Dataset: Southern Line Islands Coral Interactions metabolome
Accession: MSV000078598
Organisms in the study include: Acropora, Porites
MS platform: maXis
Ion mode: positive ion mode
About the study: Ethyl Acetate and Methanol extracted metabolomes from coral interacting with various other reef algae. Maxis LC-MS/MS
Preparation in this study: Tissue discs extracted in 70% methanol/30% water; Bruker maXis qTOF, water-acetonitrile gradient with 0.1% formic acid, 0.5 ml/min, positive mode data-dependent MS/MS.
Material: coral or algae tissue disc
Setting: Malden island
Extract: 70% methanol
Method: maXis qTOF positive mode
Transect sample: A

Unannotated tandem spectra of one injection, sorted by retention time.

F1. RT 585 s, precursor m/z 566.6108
110.1035 0.174
153.1042 0.197
158.9606 0.241
165.0464 0.177
177.1269 0.211
226.9507 0.890
227.9526 0.211
279.1760 0.184
282.3174 0.455
283.3136 0.187
284.2941 0.281
431.2489 0.174
497.3951 0.314
506.5703 0.204
520.5823 1.000
521.5819 0.575
522.5906 0.251
522.6847 0.181
529.4869 0.177
563.3777 0.324
564.3848 0.328
564.4635 0.187

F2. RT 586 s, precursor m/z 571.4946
123.0399 0.806
162.9946 0.358
217.2000 0.395
226.9519 0.358
231.1026 0.336
238.9843 0.410
277.1449 0.395
286.2309 0.440
286.3083 0.373
323.2885 0.366
376.2581 0.515
513.3852 0.597
522.5650 0.395
530.5008 0.440
540.2591 0.351
551.6157 0.388
568.8767 0.500
569.3151 0.403
569.3576 0.403
569.4488 1.000
569.4857 0.806
569.9026 0.343

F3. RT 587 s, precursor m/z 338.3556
97.1018 0.580
109.1014 0.613
110.1058 0.597
123.0354 0.693
123.0796 0.645
123.1195 0.693
132.9849 0.742
133.9599 0.726
139.0407 0.532
147.0069 0.597
147.8141 0.516
155.0686 0.855
165.1285 0.838
178.0901 0.629
195.0891 0.532
203.0274 0.532
211.1472 0.580
224.1331 0.597
225.1116 0.661
236.2292 0.532
324.2770 0.580
336.2967 1.000

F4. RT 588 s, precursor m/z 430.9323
125.0947 0.506
138.0752 0.675
158.9608 1.000
159.9643 0.701
180.9619 0.545
183.1048 0.506
226.9540 0.870
238.0893 0.584
279.1593 0.675
311.2873 0.558
312.2995 0.792
314.2089 0.597
316.1382 0.584
319.1871 0.623
341.6829 0.584
371.2378 0.636
371.2953 0.558
374.2447 0.519
375.2048 0.545
415.2857 0.558
429.3084 0.961
429.3709 0.662

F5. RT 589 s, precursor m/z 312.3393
96.0781 1.000
101.0614 0.736
107.9644 0.792
109.0654 0.415
119.0038 0.774
122.0938 0.509
144.0670 0.585
155.1023 0.491
161.0504 0.642
178.1288 0.905
187.0737 0.660
189.0744 0.830
208.0137 0.868
229.1265 0.396
230.1127 0.509
268.2623 0.585
271.1519 0.924
280.0500 0.321
294.3199 0.886
296.1530 0.491
300.1672 0.905
310.2649 0.321

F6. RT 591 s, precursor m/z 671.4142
104.1096 0.380
138.0936 0.457
166.0832 0.457
207.1683 0.411
226.9444 1.000
258.2810 0.364
265.2041 0.380
275.1229 0.388
309.1692 0.349
388.2888 0.403
404.8679 0.411
459.3600 0.380
469.3102 0.372
601.4150 0.372
607.4372 0.357
609.5140 0.403
668.4462 0.419
668.5038 0.364
668.8564 0.395
669.4152 0.822
669.4240 0.775
669.5295 0.760

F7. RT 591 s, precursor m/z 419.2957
129.1155 0.549
137.1293 0.431
193.0724 0.460
215.1155 0.480
219.1453 0.470
219.1688 0.431
227.1369 0.500
233.1121 0.549
246.2344 0.431
247.1348 0.441
249.1068 0.451
251.0867 0.470
252.1096 0.451
265.1004 0.431
265.1360 0.470
293.1344 1.000
306.1355 0.549
308.1237 0.500
401.2157 0.480
417.2548 0.794
417.2815 0.500
417.3475 0.549

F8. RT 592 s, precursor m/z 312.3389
71.0348 0.642
95.0726 0.857
95.0882 0.875
98.0930 0.821
109.0993 0.571
111.0455 0.553
135.0470 0.482
175.0327 0.589
193.1063 1.000
195.1029 0.625
212.0997 0.517
212.1373 0.696
222.1232 0.857
224.1360 0.714
245.0654 0.535
252.2495 0.589
254.2862 0.625
255.1700 0.660
271.1502 0.607
292.2969 0.750
293.1414 0.571
294.3222 0.750

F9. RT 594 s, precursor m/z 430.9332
137.1332 0.231
158.9639 1.000
159.9695 0.258
165.0823 0.306
179.0661 0.242
193.0801 0.237
205.0800 0.301
226.9531 0.328
301.1663 0.220
313.1798 0.253
319.1182 0.242
321.1624 0.247
329.1984 0.242
331.2544 0.242
343.1860 0.253
345.2607 0.220
377.2544 0.220
387.2043 0.226
429.2224 0.382
429.2751 0.269
429.2895 0.317
429.3055 0.355

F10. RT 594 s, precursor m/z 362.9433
123.0420 0.151
158.9620 0.361
176.0004 0.154
193.0816 0.174
194.1032 0.148
195.1061 0.154
226.9518 0.551
236.1249 0.138
245.1588 0.171
249.1484 0.161
250.1862 0.249
265.1758 0.157
277.1711 0.138
307.1510 0.148
334.1681 0.141
348.2190 0.167
360.2621 0.151
360.2681 0.141
361.1564 0.305
361.2269 0.521
361.2676 1.000
361.3408 0.138

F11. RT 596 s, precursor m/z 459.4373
109.1011 0.481
122.9203 0.461
204.1514 0.433
226.9601 0.442
267.1234 0.423
273.1656 0.433
289.1298 0.471
349.2589 0.442
371.2411 0.635
373.3168 0.433
387.2582 0.433
393.2505 0.461
401.2703 0.644
401.3087 0.461
403.2160 0.461
415.3520 0.490
444.3412 0.596
455.0195 0.442
457.1661 0.433
457.3221 0.731
457.3652 0.961
457.4032 1.000

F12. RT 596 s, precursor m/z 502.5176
92.9803 0.264
123.0389 0.264
158.9606 0.414
214.9960 0.285
227.9562 0.387
250.0786 0.307
252.8738 0.269
259.1744 0.258
265.1650 0.307
275.1528 0.264
292.2008 0.296
352.1849 0.280
402.2892 0.258
413.3748 0.264
429.3366 0.269
444.3455 0.393
447.2283 0.247
463.1820 0.264
499.2315 0.463
499.3643 0.548
500.1926 0.323
500.5145 1.000

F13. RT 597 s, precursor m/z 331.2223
90.9684 0.525
105.0337 0.967
107.9689 0.607
117.0666 0.705
119.0823 0.639
123.1101 0.689
132.9822 0.639
145.1062 0.541
147.9903 0.377
193.0837 0.443
214.1214 0.541
227.1281 0.443
240.2718 1.000
248.1529 0.541
265.1427 0.377
273.1656 0.770
275.1165 0.623
281.8090 0.459
298.2162 0.492
315.1865 0.525
329.1530 0.607
329.1843 0.574

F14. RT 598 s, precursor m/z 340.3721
98.0929 0.677
102.0941 0.754
111.9010 0.723
114.0908 0.662
123.0842 0.754
125.1174 0.708
128.1095 0.769
130.1178 0.723
134.0914 0.692
144.1354 0.738
158.1599 0.785
159.1176 0.754
172.1732 0.769
201.2025 0.646
228.2330 0.831
232.1176 0.769
255.1667 0.708
270.2338 0.769
270.2849 1.000
271.1540 0.800
315.2126 0.723
323.3282 0.723

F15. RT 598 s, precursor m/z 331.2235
91.0524 0.741
111.0813 0.889
120.0775 0.778
121.1092 0.722
123.0798 0.704
123.1261 0.852
135.1147 0.815
147.1181 0.796
175.1511 0.556
185.1174 0.685
191.0241 0.481
200.8526 0.907
229.1042 0.574
233.1194 0.759
243.0665 0.833
263.1319 0.704
265.1310 0.611
275.1574 0.648
329.1594 1.000
329.1829 0.426

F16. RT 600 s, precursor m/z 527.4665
109.1016 0.408
158.0899 0.354
165.0904 0.431
165.1671 0.369
235.1845 0.400
247.1362 0.346
258.2825 0.377
265.1440 0.354
293.2068 0.408
329.1451 0.423
434.8331 0.408
457.3684 0.377
459.4196 0.369
496.8156 0.531
524.4626 0.392
524.5538 0.469
524.5989 0.454
525.2922 0.823
525.3623 0.731
525.4294 1.000
525.5813 0.592
525.8450 0.554

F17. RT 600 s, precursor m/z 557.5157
117.0952 0.406
119.9010 0.390
123.0864 0.398
149.1380 0.390
153.0874 0.414
158.9645 0.656
174.0838 0.430
251.1638 0.414
275.1179 0.398
279.1536 0.664
319.2008 0.437
388.3028 0.430
415.2324 0.390
423.2117 0.453
489.3836 0.461
497.5055 0.414
499.4101 0.578
501.3888 0.430
541.4126 0.469
555.2548 0.398
555.4357 1.000
555.4709 0.516

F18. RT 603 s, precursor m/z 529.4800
123.1175 0.075
129.0791 0.076
144.0866 0.078
163.0836 0.099
193.0989 0.075
221.1233 0.075
242.9411 0.078
286.3150 0.099
290.3268 0.093
309.3460 0.080
329.1599 0.089
335.1599 0.081
387.1014 0.076
467.4031 0.127
469.3997 0.084
485.4200 0.083
486.5322 0.075
489.3880 0.078
526.3752 0.112
527.4031 0.101
527.4685 1.000
529.4823 0.580

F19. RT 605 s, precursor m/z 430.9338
111.1219 0.239
123.0567 0.218
138.1033 0.261
148.0587 0.271
158.9763 1.000
162.0870 0.239
163.1581 0.218
165.1064 0.218
184.9015 0.356
205.1336 0.218
222.1269 0.266
226.9736 0.500
265.1656 0.255
277.1957 0.266
289.1616 0.245
306.8312 0.223
345.3015 0.351
371.2060 0.223
395.3199 0.255
417.8784 0.250
429.2908 0.239
429.3492 0.229

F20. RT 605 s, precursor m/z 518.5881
97.1059 0.292
121.0008 0.351
125.0319 0.327
158.9763 0.429
193.2082 0.298
230.1122 0.375
245.0922 0.345
275.1039 0.310
347.2460 0.310
417.3577 0.327
418.3993 0.298
427.2851 0.322
431.3102 0.351
472.2967 0.298
480.5526 0.387
481.5546 0.310
515.3982 0.315
515.4839 1.000
515.5695 0.322
516.4139 0.678
516.4827 0.530
516.5895 0.566

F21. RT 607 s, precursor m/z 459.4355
120.0852 0.740
165.1013 0.610
184.8998 0.624
193.1004 0.584
200.1842 0.624
221.8749 0.883
249.1286 0.610
249.1977 0.597
263.1503 1.000
326.9224 0.714
331.2570 0.831
340.3410 0.650
341.0611 0.624
371.2837 0.883
384.2268 0.688
389.2254 0.701
389.2725 0.584
398.3455 0.650
401.3253 0.792
431.3311 0.637
442.7825 0.597
457.2397 0.637

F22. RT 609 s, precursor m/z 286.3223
128.9486 0.232
150.0949 0.374
156.0813 0.455
184.8896 0.344
185.1142 0.444
207.0858 0.283
211.8387 0.172
212.1053 0.384
212.9120 0.202
224.1507 0.384
227.1196 0.293
240.1392 0.323
240.1670 0.313
284.2338 1.000
284.3278 0.384

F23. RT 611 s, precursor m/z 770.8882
149.1354 0.165
158.9659 0.168
226.9519 0.900
227.9568 0.223
231.0595 0.223
245.1583 0.175
264.9322 0.168
281.7622 0.168
293.1713 0.223
294.9350 0.399
333.2475 0.186
359.0839 0.223
362.9274 1.000
393.2703 0.172
430.9107 0.763
494.5638 0.625
569.4352 0.192
681.4968 0.175
767.4769 0.199
767.6888 0.227
768.5410 0.168
768.6885 0.186

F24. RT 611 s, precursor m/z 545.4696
151.0618 0.177
158.9638 0.206
177.0615 0.202
190.1302 0.206
230.0833 0.188
235.0979 0.191
275.1265 0.325
277.1374 0.173
369.2783 0.199
459.0193 0.188
485.3794 0.289
485.4255 0.177
502.5022 0.311
503.4941 0.354
542.1167 0.303
542.4667 0.296
542.8990 0.318
543.1163 0.708
543.2316 0.191
543.3282 0.191
543.3975 0.809
543.4594 1.000

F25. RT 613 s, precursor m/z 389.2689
74.9300 0.828
109.0785 0.828
123.0376 0.810
124.0419 0.742
149.0234 0.742
149.1333 0.690
177.0900 0.707
192.0650 0.690
204.1206 0.742
245.2867 0.759
251.7850 0.707
256.1304 0.707
275.1238 0.845
275.1569 0.690
291.1614 0.707
305.1622 0.810
329.1516 0.759
331.2855 0.966
333.2083 0.724
387.1918 0.742
387.2446 1.000
387.2856 0.690

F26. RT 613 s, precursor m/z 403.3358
121.0608 0.465
150.0892 1.000
156.1411 0.512
165.0593 0.546
207.1031 0.465
211.0979 0.465
267.1631 0.593
277.1480 0.465
283.2617 0.604
292.2390 0.570
312.3246 0.488
313.2017 0.523
317.7686 0.663
325.1591 0.500
335.2242 0.546
345.1936 0.500
345.2726 0.535
346.2089 0.465
383.2238 0.570
383.2588 0.546
387.2554 0.523
401.3031 0.918

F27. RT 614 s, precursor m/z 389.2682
121.1002 0.529
144.0798 0.553
155.1057 0.577
178.9916 0.482
188.9825 0.482
191.1090 0.494
192.0788 0.506
202.9082 0.588
207.1375 0.494
241.1367 0.471
246.8823 0.506
252.9736 0.471
295.1931 0.600
303.7661 0.588
304.2902 0.482
315.1945 0.482
328.2314 0.506
333.1685 0.741
335.2072 0.612
341.1925 0.506
345.2320 0.482
387.2401 1.000

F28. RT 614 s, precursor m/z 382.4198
97.0997 0.647
107.0838 0.530
107.9692 0.647
121.0596 0.750
135.1188 0.632
148.8102 0.574
151.1111 0.574
155.0760 0.736
158.1516 1.000
159.1550 0.544
178.0953 0.588
184.8843 0.662
186.1965 0.603
209.0756 0.574
215.1251 0.574
223.0973 0.632
242.2878 0.618
253.1323 0.588
282.1640 0.544
313.1624 0.765
338.3436 0.574
380.2993 0.662

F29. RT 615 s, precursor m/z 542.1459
139.1110 0.487
149.0701 0.393
158.9692 0.320
165.1667 0.320
179.0714 0.353
210.8261 0.327
219.1666 0.313
283.3300 0.327
284.1098 0.340
302.0593 0.400
319.1929 0.313
381.2314 0.360
473.4282 0.413
486.9681 0.493
506.9471 0.320
512.8123 0.347
522.5532 0.500
534.3257 0.373
537.5188 0.347
539.4349 0.347
539.5956 1.000
540.6144 0.393

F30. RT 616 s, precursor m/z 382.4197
87.9137 0.295
107.9630 0.308
136.1201 0.269
137.1041 0.417
140.1482 0.333
144.9268 0.301
158.1529 1.000
181.0853 0.269
181.1228 0.391
185.1279 0.308
191.0760 0.288
193.0748 0.295
201.7757 0.301
213.1416 0.282
241.8357 0.288
253.0974 0.340
256.8828 0.276
267.1274 0.301
297.2759 0.295
320.2036 0.295
336.2782 0.295
339.1825 0.288

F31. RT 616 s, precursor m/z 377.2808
127.0345 0.290
135.0794 0.254
138.0707 0.237
158.9642 0.556
175.0401 0.237
187.0748 0.237
191.0665 0.272
231.1024 0.254
257.1348 0.302
258.1508 0.314
258.1924 0.249
263.1604 0.254
291.1682 0.249
301.1319 0.237
309.2508 0.314
317.2047 0.231
319.1829 0.320
333.2374 0.272
335.1805 0.260
359.1903 0.231
375.2112 0.337
375.2417 1.000

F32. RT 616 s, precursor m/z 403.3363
123.0442 0.539
135.0447 0.422
137.1321 0.402
155.0115 0.392
166.1248 0.382
187.0911 0.402
188.1107 0.471
191.0650 0.392
240.9265 0.451
261.1399 0.402
293.1380 0.382
317.1692 0.382
331.2058 0.588
332.1954 0.441
333.2737 0.392
345.1722 0.471
347.1984 0.480
353.3073 0.520
386.2658 0.480
401.2633 0.549
401.3022 1.000
401.3447 0.882

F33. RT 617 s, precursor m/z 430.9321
71.9354 0.136
104.9896 0.148
125.1021 0.133
158.9638 1.000
160.9692 0.145
164.0719 0.136
165.0938 0.218
203.1003 0.214
226.9516 0.190
261.1442 0.157
293.1427 0.133
305.1670 0.148
334.3007 0.139
345.2038 0.145
361.2621 0.145
363.2206 0.139
371.3070 0.169
377.1537 0.148
391.2429 0.133
429.2172 0.133
429.2640 0.344
429.3224 0.205

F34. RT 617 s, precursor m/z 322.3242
56.9121 0.958
97.0531 0.792
109.0956 0.729
135.1170 0.708
139.1116 0.938
147.8969 0.729
162.0893 1.000
179.0749 0.438
184.9744 0.938
185.0610 0.417
188.0514 0.854
197.0826 0.813
221.1256 0.958
226.1199 0.562
255.3167 0.583
259.1699 0.646
261.2954 0.792
262.0843 0.521
262.1272 0.813
264.7494 0.708
281.8778 0.667
320.1801 0.542

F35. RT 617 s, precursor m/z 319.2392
105.0528 1.000
121.0668 0.093
133.0657 0.852
137.0558 0.630
145.1000 0.889
147.0413 0.519
150.0956 0.871
162.0615 0.760
163.1503 0.760
179.1415 0.778
227.1477 0.426
255.0497 0.222
258.1263 0.407
261.1989 0.741
275.1217 0.685
279.9995 0.519
303.1675 0.778
316.0656 0.278
317.1635 0.630
317.2202 0.685

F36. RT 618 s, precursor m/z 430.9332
123.0401 0.152
143.0308 0.173
147.8288 0.183
158.9638 1.000
172.0675 0.194
187.1187 0.159
226.9483 0.256
243.2156 0.173
263.1288 0.170
275.1311 0.183
290.8361 0.177
316.2419 0.156
319.2221 0.194
344.2312 0.177
358.7311 0.166
361.2348 0.156
371.1681 0.218
371.2256 0.152
413.2635 0.197
429.2723 0.152
429.2986 0.322
429.3404 0.253

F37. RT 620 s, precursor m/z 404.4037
125.0601 0.612
130.1541 0.675
132.9896 0.588
177.0849 0.575
179.0637 0.588
188.1464 0.600
203.0644 0.512
255.1538 0.538
284.8823 0.700
291.1574 0.588
301.2013 0.638
305.2669 0.550
313.1970 0.625
314.1920 0.562
316.1177 0.650
317.2046 0.575
331.2054 0.588
334.1759 0.525
359.1267 0.688
373.2721 0.588
402.3034 0.588
402.4109 1.000

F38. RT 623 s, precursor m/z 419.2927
87.0966 0.345
142.0662 0.439
153.0556 0.358
158.9650 0.419
164.1075 0.372
165.0921 0.311
173.0587 0.324
194.1484 0.311
233.0834 0.385
248.1733 0.372
249.1789 0.568
265.1833 0.331
277.1789 0.487
295.3310 0.426
361.2656 0.318
362.2726 0.561
363.1862 0.351
399.3549 0.338
404.4264 0.331
417.1727 0.331
417.2540 0.716
417.2938 1.000

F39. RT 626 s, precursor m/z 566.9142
158.9630 0.343
207.1339 0.085
226.9503 1.000
233.0756 0.090
239.1433 0.079
282.3161 0.120
284.2940 0.091
286.3274 0.079
293.2358 0.079
321.2362 0.088
346.6819 0.079
364.2996 0.079
430.3679 0.088
463.3658 0.080
499.3778 0.083
520.5867 0.096
548.5760 0.079
563.3754 0.135
563.4138 0.130
563.4517 0.104
564.3755 0.314
564.4426 0.097

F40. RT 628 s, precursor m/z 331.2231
128.9508 0.804
133.0191 0.118
157.0999 0.980
161.1270 0.883
181.0798 0.863
191.0648 0.883
203.1065 0.471
259.1620 0.686
264.1459 0.255
265.1108 1.000
273.1589 0.902
274.2856 0.118
292.3000 1.000
293.7924 0.628
313.1725 0.255
329.0862 0.883
329.1885 0.647

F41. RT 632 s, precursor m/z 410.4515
100.1146 0.441
119.0771 0.381
124.1161 0.381
158.1532 1.000
161.1335 0.432
164.0726 0.390
165.0684 0.398
170.1497 0.381
181.0895 0.381
193.0819 0.381
236.8218 0.364
237.1129 0.441
256.2568 0.398
263.1562 0.415
275.1295 0.415
285.1162 0.373
311.0551 0.390
316.3713 0.381
337.2343 0.398
341.1530 0.364
345.2570 0.492
364.2470 0.373

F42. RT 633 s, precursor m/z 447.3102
64.9639 0.406
109.1020 0.723
123.0452 0.414
158.9636 0.390
178.9913 0.691
188.9863 0.398
193.0853 0.406
229.8407 0.398
247.1683 0.382
281.1030 0.414
334.2802 0.431
335.1823 0.577
360.3551 0.382
385.2664 0.463
389.3127 0.618
444.2498 0.406
444.3540 0.553
444.9031 0.398
445.2501 0.976
445.2835 0.488
445.3257 1.000
445.3686 0.878

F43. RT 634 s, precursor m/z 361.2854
90.9782 0.253
158.9617 1.000
165.0544 0.247
176.0799 0.299
178.9838 0.260
179.0690 0.247
188.9882 0.422
189.9855 0.312
209.2086 0.260
215.0903 0.377
226.9476 0.305
247.0983 0.279
249.1802 0.513
303.1527 0.253
303.1908 0.247
309.1462 0.253
313.1925 0.305
314.2132 0.279
317.0846 0.234
359.1671 0.253
359.2064 0.299
359.2512 0.520

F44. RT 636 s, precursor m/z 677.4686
133.0972 0.542
158.9646 0.517
215.1424 0.466
223.1744 0.415
226.9529 1.000
243.9449 0.466
249.1829 0.407
255.1195 0.407
262.1345 0.407
277.1909 0.449
337.2267 0.407
372.7332 0.415
375.2506 0.407
431.2698 0.415
445.3287 0.457
462.7890 0.585
498.3879 0.415
551.3345 0.474
607.3900 0.610
613.5469 0.533
674.5361 0.449
675.5220 0.449

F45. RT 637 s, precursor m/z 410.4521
109.1022 0.344
123.0858 0.492
125.1057 0.434
147.1126 0.467
158.1527 1.000
166.0858 0.443
186.1837 0.377
196.0570 0.361
207.0938 0.426
209.1239 0.361
256.2664 0.484
261.1783 0.320
270.8676 0.361
277.1505 0.393
295.0280 0.361
321.1614 0.344
345.0607 0.361
351.2255 0.443
355.1803 0.418
392.7216 0.344
408.2208 0.385
408.2703 0.566

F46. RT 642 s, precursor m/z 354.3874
54.9575 0.302
102.0913 0.282
109.1016 0.322
111.1171 0.255
123.0379 0.289
124.1087 0.316
126.1258 0.349
138.0944 0.235
140.1438 0.309
169.0730 0.242
181.1447 0.322
185.1094 0.268
243.1318 0.275
256.2521 0.289
284.2951 0.436
285.2859 0.215
294.3292 0.268
295.1880 0.302
298.3053 0.248
309.1605 0.289
336.3631 1.000
352.1905 0.255

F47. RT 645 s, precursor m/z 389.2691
116.0550 0.376
143.9487 0.346
159.1175 0.338
165.0494 0.406
188.9787 0.534
193.0872 0.361
202.0023 0.323
203.1042 0.308
207.1321 0.376
215.1020 0.301
227.0121 0.323
233.0829 0.308
253.0598 0.331
263.1544 0.323
287.1507 0.323
289.1040 0.301
291.1653 0.316
331.2056 0.429
333.1888 0.354
343.1793 0.376
370.8612 0.421
387.2354 1.000

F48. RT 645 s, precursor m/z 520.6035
143.0331 0.397
162.1396 0.375
181.0829 0.382
217.1620 0.434
261.1544 0.368
262.2477 0.912
263.2536 0.449
264.1369 0.368
284.2915 0.368
293.1739 0.353
305.2114 0.537
391.2076 0.515
431.2625 0.507
457.4319 0.486
459.3217 0.382
481.2801 0.500
498.1180 0.360
518.3457 0.942
518.3857 0.368
518.4094 0.382
518.4603 0.618
518.5663 1.000

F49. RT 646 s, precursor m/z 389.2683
130.1611 0.439
133.1046 0.786
133.9556 0.378
149.0237 0.755
180.1069 0.398
192.1428 0.643
195.1062 0.378
203.1045 0.449
220.8649 0.408
223.0949 0.480
235.0717 0.419
251.1292 0.796
277.1439 0.735
287.1483 0.449
319.1761 0.490
325.0344 0.459
331.1905 0.357
340.7726 0.388
345.2366 0.357
362.7347 0.398
371.2604 0.367
387.2263 1.000

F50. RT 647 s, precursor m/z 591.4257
133.0885 0.323
139.0363 0.310
141.1258 0.335
142.1658 0.316
158.9747 0.316
194.2065 0.316
221.0779 0.316
250.0926 0.310
321.0849 0.310
362.9242 0.481
393.1658 0.430
410.3879 0.361
459.4184 0.475
501.4666 0.519
527.4650 0.335
534.2214 0.487
588.4460 0.348
588.5811 0.392
589.3360 0.468
589.4384 0.912
589.4683 1.000
591.4201 0.475

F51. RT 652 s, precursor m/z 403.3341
106.0704 0.382
135.0050 1.000
193.0813 0.446
199.1290 0.427
200.9557 0.400
233.1183 0.409
251.0899 0.400
251.1246 0.400
263.1532 0.663
265.1070 0.791
287.1576 0.382
307.1394 0.418
314.2029 0.391
323.2157 0.409
331.2099 0.400
343.2256 0.418
345.1694 0.682
355.2281 0.482
371.1508 0.464
401.1896 0.527
401.2985 0.591
401.3794 0.391

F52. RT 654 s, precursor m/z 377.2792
113.0592 0.489
128.9504 0.277
145.0939 0.277
175.0346 0.270
175.9574 0.299
193.0723 0.307
195.0548 0.328
233.1119 0.489
273.1388 0.343
273.1717 0.292
275.2316 0.277
277.1766 0.358
289.1395 0.307
309.1340 0.285
315.1859 0.321
315.2637 0.328
317.2005 0.285
319.2177 0.299
359.2479 0.460
375.1911 0.328
375.2447 1.000
375.3200 0.292

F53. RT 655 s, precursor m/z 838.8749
133.0790 0.109
140.9270 0.111
141.0995 0.144
226.9540 0.480
247.1764 0.107
286.3185 0.113
294.9397 0.173
305.2559 0.111
317.0454 0.122
323.1847 0.111
362.9281 0.691
365.1868 0.120
430.9126 1.000
431.9187 0.147
491.9399 0.118
494.5692 0.120
498.8987 0.264
499.9024 0.113
775.5124 0.111
793.0697 0.107
835.6228 0.135
835.7303 0.124

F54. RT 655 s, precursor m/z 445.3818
111.0057 0.407
123.0366 0.381
155.1083 0.407
158.9610 0.415
181.0935 0.407
237.0467 0.441
237.1125 0.407
264.1269 0.373
273.0941 0.390
277.1382 0.373
293.1382 0.373
302.0377 0.483
348.3604 0.381
357.1226 0.415
359.2817 0.687
375.2433 0.678
376.2117 0.390
377.1272 0.399
387.2855 0.381
399.2423 0.415
443.2264 0.720
443.3212 1.000

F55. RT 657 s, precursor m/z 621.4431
158.9655 0.789
216.9187 0.526
224.0466 0.421
226.9512 1.000
263.8067 0.439
270.9766 0.447
283.3154 0.465
284.2971 0.745
293.1346 0.430
295.1316 0.430
330.0478 0.439
330.1743 0.439
335.0639 0.439
409.2778 0.439
471.4056 0.439
520.5710 0.728
522.2167 0.430
522.6035 0.631
523.2330 0.640
524.2291 0.517
546.4015 0.447
619.4112 0.693

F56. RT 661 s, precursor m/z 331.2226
123.0373 1.000
123.1168 0.388
131.9628 0.582
153.8635 0.358
172.1033 0.522
177.1056 0.194
179.0658 0.702
183.0751 0.657
197.1149 0.552
198.1194 0.746
211.1177 0.582
229.1003 0.358
231.1383 0.567
243.0966 0.821
257.1343 0.642
273.1395 0.687
287.1221 0.403
293.3249 0.403
315.1337 0.582
329.0209 0.418
329.2267 0.418
329.3098 0.433

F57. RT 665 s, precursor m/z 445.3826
107.9695 0.675
121.0611 0.591
121.8596 0.394
137.0988 0.371
165.0520 0.333
165.0904 0.349
180.9572 0.356
181.9734 0.356
182.0835 0.371
242.9394 0.462
319.2186 0.341
327.1693 0.447
331.1921 0.379
345.1679 0.424
345.2045 0.341
360.3540 0.371
373.2379 0.341
387.2192 0.402
389.2338 0.606
428.4196 0.371
443.3007 0.659
443.3438 1.000

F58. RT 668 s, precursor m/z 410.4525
126.9775 0.407
137.1271 0.416
158.1529 1.000
171.0890 0.372
172.1685 0.407
179.1076 0.416
181.0887 0.442
186.1861 0.380
223.0878 0.531
237.1164 0.372
239.1189 0.407
264.1649 0.425
264.2523 0.372
279.1523 0.540
331.1362 0.372
349.1592 0.425
363.2333 0.389
389.7534 0.434
393.2466 0.398
393.4322 0.442
407.3632 0.425
408.3301 0.389

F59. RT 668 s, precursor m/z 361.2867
100.0498 0.444
119.0845 0.333
123.0836 0.407
158.9619 1.000
163.1161 0.398
190.1659 0.398
191.0645 0.333
203.1204 0.389
221.1152 0.324
225.0064 0.343
226.9482 0.380
237.1042 0.315
245.1119 0.370
261.1425 0.324
271.1495 0.333
275.1562 0.407
295.1201 0.324
301.2152 0.444
315.1729 0.333
315.2254 0.500
359.1593 0.389
359.2142 0.333

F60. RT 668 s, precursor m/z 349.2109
105.0746 0.621
135.0768 1.000
154.0536 0.655
162.0274 0.776
179.1426 0.759
191.0618 0.655
200.1246 0.638
201.1311 0.896
209.1139 0.741
212.1049 0.741
214.0108 0.689
233.1123 0.741
263.1211 0.672
281.1411 0.862
284.3105 0.793
292.1566 0.759
293.1543 0.707
293.1782 0.638
294.1776 0.844
333.3347 0.655
347.1969 0.931
347.2606 0.672

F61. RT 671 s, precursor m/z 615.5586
158.9625 0.517
174.9612 0.311
180.0793 0.300
221.1182 0.428
222.0752 0.406
377.0566 0.289
391.2010 0.283
400.2600 0.317
432.2576 0.283
503.3838 0.294
515.4709 0.700
545.5073 0.333
548.3887 0.372
553.4950 0.311
612.3988 0.561
612.5514 0.294
612.9028 0.472
613.3543 0.355
613.4171 0.306
613.4582 0.400
613.5184 1.000
613.6396 0.306

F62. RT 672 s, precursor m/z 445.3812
109.0967 0.398
173.0573 0.389
177.0878 0.478
193.0876 0.752
237.9657 0.504
261.1175 0.389
263.1238 0.398
275.1216 0.407
277.1354 0.558
279.1618 0.434
317.1785 0.416
319.2176 0.442
353.2160 0.558
373.3046 0.434
376.3141 0.416
380.2122 0.425
387.1730 0.416
390.2440 0.460
425.2053 0.434
441.2621 0.425
443.2680 0.611
443.3450 1.000

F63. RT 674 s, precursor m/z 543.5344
125.0212 0.500
135.0025 0.528
137.0665 0.594
153.0523 0.538
155.1078 0.519
201.0070 0.472
226.9512 0.576
263.1179 0.726
277.1739 0.746
321.9041 0.453
333.2826 0.746
349.2590 0.500
350.3236 0.472
405.3371 0.538
445.3489 0.547
456.3824 0.500
470.2944 0.481
499.4630 0.538
541.2835 0.491
541.4040 0.632
541.4211 0.764
541.4758 1.000
